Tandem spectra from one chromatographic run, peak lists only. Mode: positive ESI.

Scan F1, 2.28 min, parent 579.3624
301.139, int 999
301.211, int 244
579.371, int 284

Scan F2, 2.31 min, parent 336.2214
151.092, int 42
294.262, int 45
295.195, int 999
313.205, int 49
319.278, int 31

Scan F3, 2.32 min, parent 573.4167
217.047, int 11
217.059, int 13
261.038, int 19
261.051, int 36
295.131, int 20
295.183, int 15
301.146, int 20
317.184, int 60
317.191, int 26
453.143, int 6
453.183, int 156
513.101, int 6
513.226, int 39
513.258, int 19
513.282, int 13
573.415, int 999

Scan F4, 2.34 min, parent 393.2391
59.064, int 111
115.088, int 13
123.037, int 40
149.020, int 257
150.026, int 281
151.029, int 147
167.029, int 70
167.039, int 31
177.161, int 32
205.092, int 69
263.155, int 58
279.154, int 80
280.143, int 80
310.160, int 42
311.173, int 148
311.252, int 169
311.268, int 159
331.297, int 65
333.208, int 263
351.214, int 45
352.231, int 169
393.235, int 999

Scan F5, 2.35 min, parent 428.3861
59.061, int 137
83.093, int 11
88.115, int 95
102.130, int 144
137.131, int 28
311.296, int 189
325.308, int 64
325.332, int 86
346.213, int 66
368.034, int 23
375.322, int 92
383.319, int 117
387.246, int 70
411.180, int 218
411.214, int 72
411.293, int 97
411.323, int 24
411.362, int 48
428.384, int 999

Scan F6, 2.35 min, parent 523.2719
59.062, int 99
88.113, int 7
211.091, int 15
235.155, int 40
331.150, int 14
403.152, int 15
436.358, int 11
463.309, int 32
505.347, int 23
506.325, int 11
523.272, int 999

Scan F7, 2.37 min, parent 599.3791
107.044, int 21
217.157, int 65
219.170, int 108
321.222, int 20
321.246, int 33
364.182, int 70
470.230, int 499
526.295, int 50
531.247, int 63
531.266, int 25
539.154, int 25
539.276, int 25
582.473, int 18
599.379, int 999

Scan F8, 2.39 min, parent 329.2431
59.064, int 75
83.087, int 19
88.111, int 20
98.984, int 307
165.061, int 32
174.989, int 197
176.989, int 167
183.073, int 56
186.120, int 28
228.098, int 19
237.220, int 51
251.005, int 70
252.997, int 219
255.110, int 62
269.138, int 57
271.148, int 21
281.295, int 28
287.164, int 24
293.230, int 43
293.301, int 36
311.189, int 59
311.236, int 51
311.313, int 338
312.149, int 80
312.255, int 81
312.296, int 83
313.137, int 29
329.240, int 999

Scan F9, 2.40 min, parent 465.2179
59.061, int 51
220.123, int 128
223.150, int 63
235.148, int 339
237.166, int 63
281.111, int 69
331.146, int 372
345.209, int 999
346.218, int 70
405.171, int 39
405.233, int 167
465.214, int 76

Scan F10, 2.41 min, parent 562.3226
104.106, int 19
284.311, int 9
461.255, int 8
503.193, int 14
503.252, int 146
504.303, int 9
521.292, int 11
531.276, int 16
545.311, int 9
560.567, int 10
560.594, int 24
562.328, int 999

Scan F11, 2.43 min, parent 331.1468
59.064, int 51
91.054, int 138
92.058, int 108
98.985, int 63
119.086, int 35
149.023, int 258
150.026, int 179
176.989, int 60
193.103, int 53
205.102, int 130
206.090, int 112
220.125, int 897
223.150, int 74
234.140, int 37
235.148, int 999
236.122, int 46
237.164, int 86
251.147, int 34
281.103, int 47
281.249, int 36
282.252, int 53
296.260, int 40
313.125, int 57
313.323, int 86
314.152, int 373
314.242, int 36
314.270, int 77
331.148, int 972

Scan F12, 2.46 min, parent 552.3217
59.061, int 20
59.068, int 11
88.112, int 47
88.123, int 11
184.073, int 57
185.069, int 21
186.075, int 16
235.146, int 20
327.232, int 19
331.146, int 27
414.964, int 18
455.132, int 28
476.229, int 176
492.210, int 15
492.291, int 45
494.237, int 62
494.255, int 26
494.320, int 15
499.213, int 11
511.201, int 15
511.240, int 22
517.316, int 15
534.369, int 15
534.399, int 23
535.289, int 57
535.316, int 11
550.634, int 27
552.329, int 999

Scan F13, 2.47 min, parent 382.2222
321.209, int 126
322.212, int 999
341.176, int 92
382.227, int 150

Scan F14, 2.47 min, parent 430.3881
146.025, int 30
311.291, int 675
367.310, int 32
371.236, int 40
395.256, int 25
395.312, int 25
395.352, int 42
430.392, int 999

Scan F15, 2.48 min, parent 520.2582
147.023, int 45
175.017, int 43
241.062, int 51
242.283, int 77
245.136, int 51
321.027, int 364
377.095, int 763
381.310, int 32
400.206, int 33
433.154, int 474
459.202, int 53
459.221, int 319
461.288, int 212
462.287, int 53
476.387, int 170
477.212, int 54
477.246, int 197
479.191, int 329
479.229, int 90
485.309, int 54
485.370, int 36
502.401, int 74
503.224, int 999
503.304, int 111
503.337, int 55

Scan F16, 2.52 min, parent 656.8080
525.182, int 77
526.190, int 33
527.190, int 73
581.243, int 339
582.243, int 84
583.249, int 340
637.307, int 999
638.308, int 44
639.311, int 988
640.316, int 129
648.299, int 36
654.333, int 150
656.809, int 362

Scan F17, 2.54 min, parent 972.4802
525.178, int 30
581.241, int 186
637.303, int 999
638.310, int 126
654.330, int 425
655.334, int 37
972.479, int 272

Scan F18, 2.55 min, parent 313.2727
57.071, int 29
71.090, int 23
85.105, int 16
91.055, int 241
123.115, int 14
149.023, int 401
178.080, int 32
193.104, int 27
205.088, int 86
239.077, int 21
239.233, int 14
257.241, int 29
296.205, int 27
313.273, int 999

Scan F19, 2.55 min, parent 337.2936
59.063, int 251
81.056, int 9
99.064, int 14
134.111, int 9
254.153, int 12
273.259, int 17
278.147, int 13
279.081, int 13
279.092, int 27
295.177, int 9
337.294, int 999

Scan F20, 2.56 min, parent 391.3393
71.088, int 36
149.023, int 999
167.033, int 121
195.119, int 62
251.049, int 63
261.146, int 46
279.160, int 72
391.338, int 41

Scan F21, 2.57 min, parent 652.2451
184.069, int 110
295.180, int 160
295.206, int 139
321.209, int 234
322.197, int 45
322.218, int 223
341.310, int 92
523.159, int 171
579.229, int 299
581.231, int 225
635.294, int 999
637.310, int 534
643.303, int 126

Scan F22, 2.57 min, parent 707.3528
69.046, int 9
71.062, int 119
184.068, int 24
185.074, int 7
377.255, int 14
637.282, int 7
637.303, int 81
637.340, int 18
647.362, int 69
654.320, int 37
656.794, int 9
677.309, int 19
707.357, int 999

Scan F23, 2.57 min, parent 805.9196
337.024, int 74
525.163, int 26
581.207, int 55
581.238, int 84
581.257, int 60
637.306, int 831
638.308, int 39
656.292, int 102
675.265, int 40
797.412, int 565
797.913, int 54
803.363, int 32
805.921, int 999

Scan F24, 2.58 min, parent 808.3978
171.109, int 86
172.095, int 19
172.131, int 14
184.069, int 35
581.233, int 49
637.278, int 19
637.307, int 147
654.293, int 38
654.339, int 89
659.276, int 259
659.313, int 57
660.298, int 151
726.226, int 40
748.476, int 10
750.265, int 30
754.526, int 40
764.401, int 20
799.900, int 31
808.401, int 999

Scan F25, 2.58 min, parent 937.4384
301.141, int 362
637.305, int 64
638.305, int 41
659.289, int 999
937.439, int 999

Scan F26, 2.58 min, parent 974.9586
581.241, int 137
637.306, int 999
638.310, int 172
639.314, int 55
654.330, int 209
655.341, int 30
659.287, int 692
660.292, int 58
966.441, int 32
974.959, int 672

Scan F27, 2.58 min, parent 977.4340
659.285, int 999
660.293, int 72
977.434, int 866

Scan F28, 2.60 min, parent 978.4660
659.285, int 999
659.792, int 53
660.288, int 906
661.293, int 253

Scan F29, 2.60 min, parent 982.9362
581.242, int 112
637.301, int 921
638.306, int 50
654.332, int 222
675.258, int 999
676.273, int 30
982.944, int 569

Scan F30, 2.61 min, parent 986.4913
581.242, int 145
637.298, int 999
638.308, int 82
654.334, int 212
659.284, int 312
660.285, int 200
661.297, int 47
675.259, int 250
676.267, int 186
677.261, int 153
682.360, int 862
683.368, int 58
945.506, int 52
986.490, int 331

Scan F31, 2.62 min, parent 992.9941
581.241, int 178
637.305, int 999
638.312, int 59
654.334, int 234
675.266, int 33
695.356, int 905
696.365, int 46
696.391, int 37
993.005, int 170

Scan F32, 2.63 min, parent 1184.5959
397.200, int 53
531.273, int 999
548.300, int 122
637.302, int 56
1184.597, int 514

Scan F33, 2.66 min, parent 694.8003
59.063, int 315
525.184, int 83
579.534, int 213
581.239, int 410
637.304, int 999
654.332, int 44
656.279, int 331
686.289, int 423
693.133, int 41
694.802, int 938

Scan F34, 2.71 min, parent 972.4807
581.242, int 146
637.304, int 999
638.309, int 77
654.331, int 310
972.481, int 248

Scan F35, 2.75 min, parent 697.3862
525.179, int 58
581.242, int 287
637.306, int 999

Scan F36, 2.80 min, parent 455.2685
321.210, int 999
395.246, int 232
455.269, int 894

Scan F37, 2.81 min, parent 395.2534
88.111, int 47
191.131, int 23
277.721, int 9
321.206, int 203
335.254, int 41
337.224, int 41
360.208, int 32
377.122, int 109
395.256, int 999

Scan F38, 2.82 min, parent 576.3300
119.086, int 243
133.064, int 58
235.145, int 42
263.130, int 69
281.161, int 30
307.117, int 40
397.204, int 103
411.176, int 60
531.277, int 999
576.334, int 630

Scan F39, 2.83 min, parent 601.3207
71.062, int 281
119.086, int 44
416.257, int 61
557.197, int 71
583.262, int 73
601.325, int 999

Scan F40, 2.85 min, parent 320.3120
57.072, int 38
71.086, int 36
85.101, int 31
89.061, int 251
107.070, int 732
137.097, int 32
278.152, int 41
285.138, int 63
285.166, int 93
303.139, int 40
303.288, int 999

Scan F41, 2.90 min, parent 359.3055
59.063, int 63
87.045, int 24
110.104, int 17
166.074, int 20
230.043, int 32
247.235, int 83
248.052, int 33
249.256, int 61
256.960, int 160
257.971, int 110
265.255, int 43
266.258, int 17
267.258, int 109
298.949, int 27
299.289, int 91
301.142, int 538
324.168, int 28
341.244, int 19
341.297, int 338
342.095, int 503
359.302, int 999

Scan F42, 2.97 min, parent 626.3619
88.111, int 123
184.069, int 15
626.362, int 999

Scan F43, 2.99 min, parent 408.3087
81.018, int 89
94.027, int 38
136.076, int 32
149.023, int 253
150.088, int 36
164.103, int 57
165.111, int 23
167.033, int 35
178.120, int 64
192.132, int 28
195.121, int 52
206.152, int 75
220.168, int 58
221.173, int 480
222.180, int 70
236.157, int 38
248.155, int 27
249.161, int 25
250.177, int 717
266.172, int 230
278.212, int 31
279.163, int 34
362.302, int 218
391.284, int 156
391.319, int 24
391.336, int 52
406.295, int 144
408.305, int 999

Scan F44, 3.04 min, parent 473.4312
59.063, int 85
88.079, int 34
88.113, int 844
432.192, int 38
471.781, int 27
473.432, int 999

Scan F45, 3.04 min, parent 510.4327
89.061, int 24
125.107, int 30
133.088, int 53
184.074, int 25
283.169, int 94
299.290, int 45
452.248, int 22
492.353, int 17
493.321, int 17
493.411, int 554
510.436, int 999

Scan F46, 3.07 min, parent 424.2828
88.113, int 16
96.989, int 14
133.082, int 10
135.113, int 9
222.125, int 18
236.145, int 12
237.148, int 277
239.148, int 68
266.150, int 127
273.247, int 13
282.157, int 17
297.260, int 20
315.264, int 25
323.229, int 78
389.296, int 28
389.337, int 14
406.273, int 9
406.321, int 9
407.343, int 117
422.263, int 52
424.284, int 999

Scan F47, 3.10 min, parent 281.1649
123.031, int 32
149.023, int 489
150.026, int 731
151.028, int 999
205.088, int 59
206.088, int 53
207.091, int 168
239.150, int 39
281.163, int 299

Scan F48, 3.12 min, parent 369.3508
88.113, int 59
109.102, int 33
135.119, int 35
147.119, int 79
149.134, int 49
161.130, int 129
243.207, int 57
301.146, int 64
324.326, int 999
333.273, int 54

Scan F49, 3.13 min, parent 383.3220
81.072, int 13
273.258, int 26
291.269, int 53
300.181, int 13
301.139, int 342
309.206, int 35
323.228, int 38
365.309, int 36
365.331, int 11
383.327, int 999

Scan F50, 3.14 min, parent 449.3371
59.063, int 414
104.992, int 49
315.230, int 37
367.281, int 788
389.218, int 40
389.268, int 138
431.389, int 49
449.335, int 999

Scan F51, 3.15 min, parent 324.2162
149.022, int 426
181.056, int 14
195.119, int 14
205.087, int 217
213.164, int 20
223.108, int 61
279.095, int 29
279.158, int 445
289.163, int 64
324.218, int 999

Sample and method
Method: positive mode QTOF lipidomics
Run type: pooled QC
Study: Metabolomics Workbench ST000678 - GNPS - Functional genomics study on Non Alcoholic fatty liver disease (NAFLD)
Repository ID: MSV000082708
